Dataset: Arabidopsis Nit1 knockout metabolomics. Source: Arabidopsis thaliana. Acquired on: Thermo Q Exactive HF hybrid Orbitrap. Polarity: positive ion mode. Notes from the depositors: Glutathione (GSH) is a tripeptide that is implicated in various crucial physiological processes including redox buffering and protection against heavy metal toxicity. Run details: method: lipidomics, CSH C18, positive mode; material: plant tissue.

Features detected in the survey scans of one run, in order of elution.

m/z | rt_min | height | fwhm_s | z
920.313 | 8.73 | 1.2e6 | 3 | 1
758.002 | 8.76 | 7.6e5 | 3 | 2
654.656 | 8.76 | 1.0e6 | 4 | 1
149.018 | 8.76 | 4.8e5 | 3 | -
409.383 | 8.76 | 4.0e5 | 4 | 1
704.635 | 8.76 | 3.7e5 | 4 | 1
659.611 | 8.78 | 5.0e5 | 3 | 1
214.032 | 8.78 | 3.8e5 | 7 | -
214.106 | 8.79 | 5.0e5 | 8 | -
722.704 | 8.80 | 3.6e5 | 4 | -
279.145 | 8.80 | 3.5e5 | 23 | -
163.133 | 8.82 | 1.7e6 | 15 | -
865.690 | 8.85 | 1.8e6 | 3 | 1
1082.312 | 8.85 | 1.6e6 | 5 | 1
264.069 | 8.85 | 1.5e6 | 3 | 2
1081.310 | 8.85 | 1.2e6 | 5 | -
860.734 | 8.85 | 9.7e5 | 3 | 1
1055.167 | 8.85 | 9.4e5 | 3 | -
1040.273 | 8.85 | 6.4e5 | 3 | 1
397.383 | 8.85 | 4.8e5 | 3 | -
263.820 | 8.85 | 1.6e6 | 3 | -
1106.309 | 8.85 | 1.5e6 | 3 | 1
263.570 | 8.85 | 1.5e6 | 3 | -
1105.310 | 8.85 | 1.3e6 | 4 | -
264.319 | 8.85 | 9.3e5 | 4 | 2
263.829 | 8.85 | 8.8e5 | 3 | -
264.078 | 8.85 | 8.5e5 | 3 | 2
263.579 | 8.85 | 8.5e5 | 3 | -
1126.373 | 8.85 | 7.9e5 | 3 | 1
1055.405 | 8.85 | 7.7e5 | 3 | -
1125.379 | 8.85 | 6.9e5 | 3 | -
1124.378 | 8.85 | 6.0e5 | 4 | -
264.328 | 8.85 | 5.4e5 | 3 | -
1039.276 | 8.85 | 4.6e5 | 3 | -
1057.401 | 8.85 | 3.6e5 | 2 | -
1055.469 | 8.85 | 3.2e5 | 2 | -
1057.164 | 8.86 | 5.1e5 | 4 | -
214.068 | 8.86 | 3.1e5 | 4 | -
871.680 | 8.87 | 1.6e6 | 4 | 1
214.109 | 8.88 | 3.9e5 | 19 | -
